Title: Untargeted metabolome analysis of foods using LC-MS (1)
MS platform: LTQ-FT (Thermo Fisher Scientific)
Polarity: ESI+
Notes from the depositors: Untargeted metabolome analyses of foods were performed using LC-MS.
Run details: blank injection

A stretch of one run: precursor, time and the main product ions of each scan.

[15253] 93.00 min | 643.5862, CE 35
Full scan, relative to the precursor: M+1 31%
strong (>30%): 439.521 625.452 473.497 202.087 581.294 235.762 597.016 541.635 553.407 453.023 254.301 400.337 582.312
medium (5-30%): 626.418 451.992 303.110 540.458 545.314 335.371 415.494 607.815

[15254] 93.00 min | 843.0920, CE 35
strong (>30%): 620.479 513.474 764.367 565.606 795.927
medium (5-30%): 698.577 759.592 806.116 754.401 824.143

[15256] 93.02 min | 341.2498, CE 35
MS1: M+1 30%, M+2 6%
strong (>30%): 323.232
medium (5-30%): 305.335 211.042 247.296 173.105 158.860
weak (<5%): 295.214 157.066 299.267

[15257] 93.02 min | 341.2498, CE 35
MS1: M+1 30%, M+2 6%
strong (>30%): 325.289
medium (5-30%): 307.156

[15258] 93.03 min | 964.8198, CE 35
strong (>30%): 891.487 947.145 936.641 813.347 884.073 949.332 863.113 433.234

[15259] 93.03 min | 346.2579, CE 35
strong (>30%): 328.066 310.033 279.302
medium (5-30%): 329.116 293.142 185.044 305.177 287.921 245.923 169.141 237.062 310.886 315.158 109.009 322.820 107.076 175.950 227.251 181.126
weak (<5%): 224.832 207.232 195.120 177.953 299.986 255.117 153.896 304.227 231.945 234.157

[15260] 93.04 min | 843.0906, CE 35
strong (>30%): 826.746 579.239 342.830
medium (5-30%): 721.894

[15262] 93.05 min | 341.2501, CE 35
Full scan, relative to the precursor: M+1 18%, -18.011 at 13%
strong (>30%): 323.363
medium (5-30%): 305.299
weak (<5%): 172.953 247.235 135.146

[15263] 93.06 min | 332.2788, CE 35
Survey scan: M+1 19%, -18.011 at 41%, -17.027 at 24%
strong (>30%): 314.173 315.146 300.976
medium (5-30%): 221.067 169.136 155.085 247.290 211.166 125.147 143.019 283.064 279.352 163.047 177.901 243.098 297.144 180.990
weak (<5%): 244.061 287.255 197.067 152.082

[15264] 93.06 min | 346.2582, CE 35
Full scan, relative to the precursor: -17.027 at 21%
strong (>30%): 328.208 328.932 279.273
medium (5-30%): 183.227 275.153 141.150 193.093 169.066 191.124 311.114 149.177 301.765 273.917 215.119 200.225 261.196 195.054 284.289 300.323 175.124 168.187 165.141 297.328 159.086 226.790 298.969 126.996
weak (<5%): 210.927 295.337 243.301 137.043 129.005 249.970 310.212

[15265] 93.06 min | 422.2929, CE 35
strong (>30%): 355.196 265.188 404.149 191.188 348.696
medium (5-30%): 381.311 128.890 287.059 343.133 237.812 375.888
weak (<5%): 373.051

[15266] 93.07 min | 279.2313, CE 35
strong (>30%): 261.277 221.144
medium (5-30%): 155.001 243.257 149.015 237.251 167.124 223.008 233.223 161.113 110.881 203.252 183.216 201.172 153.065 146.951
weak (<5%): 145.112 235.144 219.175 119.087 135.043 105.037 177.083 169.179 125.104 206.898

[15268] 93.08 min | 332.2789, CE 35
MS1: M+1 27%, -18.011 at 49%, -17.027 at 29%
strong (>30%): 314.222 315.001 279.206 290.949 303.042 253.922
medium (5-30%): 155.003 200.809 211.113 239.087 140.997 165.054 283.020 322.753 217.271 255.169 286.792 313.132 183.064 105.899 296.890 114.963 275.047 219.856 223.140 168.150 173.046
weak (<5%): 238.266 265.002

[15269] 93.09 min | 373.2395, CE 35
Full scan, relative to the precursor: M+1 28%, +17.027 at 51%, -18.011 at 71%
strong (>30%): 355.127
medium (5-30%): 279.297 281.258 243.296 265.113 356.074 337.390 261.234
weak (<5%): 168.860 223.245 170.922 324.174 184.903 310.114 301.268

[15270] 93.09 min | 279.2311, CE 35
strong (>30%): 204.911 221.115 183.032 159.090
medium (5-30%): 206.904 223.240 148.807 261.283 125.097

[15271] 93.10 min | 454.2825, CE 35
strong (>30%): 436.090 408.360 418.689
medium (5-30%): 363.844 405.047 137.182 277.248 437.271 386.822 419.420 400.934 273.319 255.264 423.085 186.993 409.025 293.003 176.011 349.288 233.223 281.158 395.359 158.853 341.979 199.255 165.129 139.181 238.937 147.043
weak (<5%): 231.158 397.284 381.408 445.189 221.118 208.015 352.210

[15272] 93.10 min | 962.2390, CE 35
strong (>30%): 823.356 861.146 943.360 662.556 916.164 593.770
medium (5-30%): 786.714

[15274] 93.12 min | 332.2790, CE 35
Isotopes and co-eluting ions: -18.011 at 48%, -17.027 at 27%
strong (>30%): 279.008 261.278 152.876
medium (5-30%): 249.208 315.235 300.687 220.235 297.173 136.904 205.229 185.088 241.281 216.896
weak (<5%): 267.101 268.791

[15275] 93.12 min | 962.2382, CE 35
strong (>30%): 615.348 673.444 477.834 915.612 946.560 815.395 665.489
medium (5-30%): 828.592 569.443 889.751 900.617 697.820 847.239 260.312

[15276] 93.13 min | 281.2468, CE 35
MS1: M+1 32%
strong (>30%): 263.227 245.207 239.130 183.088
medium (5-30%): 250.047 264.977 223.098 252.905 205.088 235.115 211.172 197.197 149.091 189.183 127.024 206.984 237.151 181.083 139.019 169.013 164.992 95.134
weak (<5%): 115.050 146.839 167.072

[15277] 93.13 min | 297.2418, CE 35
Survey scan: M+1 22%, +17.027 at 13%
strong (>30%): 280.157
medium (5-30%): 279.186 125.858
weak (<5%): 197.835 239.942

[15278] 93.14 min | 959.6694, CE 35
strong (>30%): 817.395
medium (5-30%): 374.134 814.640 753.707 825.495 262.140 578.607

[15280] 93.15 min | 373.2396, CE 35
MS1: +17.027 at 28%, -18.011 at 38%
strong (>30%): 355.246 279.157
medium (5-30%): 281.248 203.126 356.356 295.918 337.262 109.043 251.180 271.283 327.321
weak (<5%): 342.153 175.058 195.120 146.962

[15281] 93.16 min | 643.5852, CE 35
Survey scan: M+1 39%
strong (>30%): 572.587 539.270 323.871 321.371 614.967 383.206 565.081 393.363 625.471 470.274 608.156 607.199
medium (5-30%): 185.064 601.701 581.407 592.536

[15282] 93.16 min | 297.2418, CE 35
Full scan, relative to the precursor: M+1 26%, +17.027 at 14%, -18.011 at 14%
strong (>30%): 280.183
medium (5-30%): 279.155 239.771 281.204 262.204
weak (<5%): 197.965 204.041

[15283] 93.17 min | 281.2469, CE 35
strong (>30%): 263.071 239.192 245.233
medium (5-30%): 182.992 205.092 253.170 193.031 175.039 169.051 223.099 249.882 197.063 139.137 203.095 264.836 151.110 121.122
weak (<5%): 149.094 122.939 161.111 151.839 235.231 221.071 111.103 237.121

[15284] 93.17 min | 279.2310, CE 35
strong (>30%): 204.787 261.219
medium (5-30%): 221.171 148.983 154.968 166.901 237.175 169.043
weak (<5%): 147.080 94.896 222.919 203.189 219.107 243.104 233.247

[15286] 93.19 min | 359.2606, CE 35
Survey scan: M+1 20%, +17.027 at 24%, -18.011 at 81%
strong (>30%): 341.305
medium (5-30%): 251.318 265.313
weak (<5%): 233.235 315.215 323.373

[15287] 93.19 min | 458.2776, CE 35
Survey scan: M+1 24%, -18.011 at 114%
strong (>30%): 440.177 417.063 441.187
medium (5-30%): 439.406 353.348 207.212 409.370 412.256 429.190 360.108 422.108 404.305 269.274 414.278 325.242 172.806 355.114 320.119 265.081 382.972 135.141 185.071 391.277 412.935 310.898 299.252 322.380 274.175 217.072 285.242 402.875
weak (<5%): 387.249 204.953 346.305

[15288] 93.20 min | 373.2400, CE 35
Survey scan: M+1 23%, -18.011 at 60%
strong (>30%): 355.201 281.085 279.255
medium (5-30%): 331.173 187.059 338.348 161.146 290.977 257.152 259.291 229.232 353.976 231.094 164.164 151.035 343.373 337.134 177.224
weak (<5%): 356.307 285.087 158.974 119.086 313.115 357.159 265.015

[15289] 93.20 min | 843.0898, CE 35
strong (>30%): 589.427 784.716 698.275 679.405 824.509 473.049 668.292 825.115 826.012 558.288
medium (5-30%): 771.920 586.429 447.226

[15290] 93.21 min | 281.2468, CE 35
strong (>30%): 263.218 239.220 245.240 183.035
medium (5-30%): 147.090 265.135 235.273 161.202 175.159 203.146 225.051 189.119 132.986 95.097 148.980 155.115 221.158 250.075 127.092 121.070 167.126
weak (<5%): 164.989 223.189 134.968 136.901 206.985 199.111 219.126 97.085

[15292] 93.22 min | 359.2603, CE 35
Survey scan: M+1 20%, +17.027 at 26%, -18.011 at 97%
strong (>30%): 341.272 251.213
weak (<5%): 315.222 247.077 323.290

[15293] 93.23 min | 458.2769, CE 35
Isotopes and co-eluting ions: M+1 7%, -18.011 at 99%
strong (>30%): 440.212
medium (5-30%): 439.112 423.113 389.440 440.883 426.983 412.405 409.220 171.076 303.105 433.476 452.773 176.958 370.209 214.954 353.072 311.313 337.136 392.344 373.332
weak (<5%): 416.702 451.210 421.125 333.370 297.199 206.169 314.837

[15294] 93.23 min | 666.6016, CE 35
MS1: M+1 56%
strong (>30%): 648.239 537.352 450.226 599.295 619.931 410.428 561.985 529.464 559.241
medium (5-30%): 511.130 587.551 648.951 323.065 471.216 440.148 628.178 596.243

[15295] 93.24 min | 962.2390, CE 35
strong (>30%): 857.803 538.612 943.900
medium (5-30%): 451.549 473.550

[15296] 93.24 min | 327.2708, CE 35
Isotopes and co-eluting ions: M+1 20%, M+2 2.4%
strong (>30%): 310.224 297.015
medium (5-30%): 279.120 222.084 250.160
weak (<5%): 156.890 293.256 129.978 233.833

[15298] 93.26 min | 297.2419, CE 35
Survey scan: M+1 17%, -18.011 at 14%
strong (>30%): 279.207
medium (5-30%): 239.257 139.094
weak (<5%): 196.987

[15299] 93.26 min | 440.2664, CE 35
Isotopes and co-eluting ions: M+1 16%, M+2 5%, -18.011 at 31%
strong (>30%): 422.090 386.926 399.201 421.419 237.114
medium (5-30%): 295.193 348.378 324.294 303.230 404.657 189.094 396.175 339.257 140.982 423.427 280.161 263.175 409.047 271.902 425.144 290.250 159.182 182.824 226.920 277.227 410.020 184.979 228.956
weak (<5%): 371.313 411.979 156.974 241.297 181.112 330.320 195.006

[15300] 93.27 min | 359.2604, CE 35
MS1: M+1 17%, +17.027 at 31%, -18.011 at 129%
strong (>30%): 341.283
medium (5-30%): 265.204
weak (<5%): 323.311
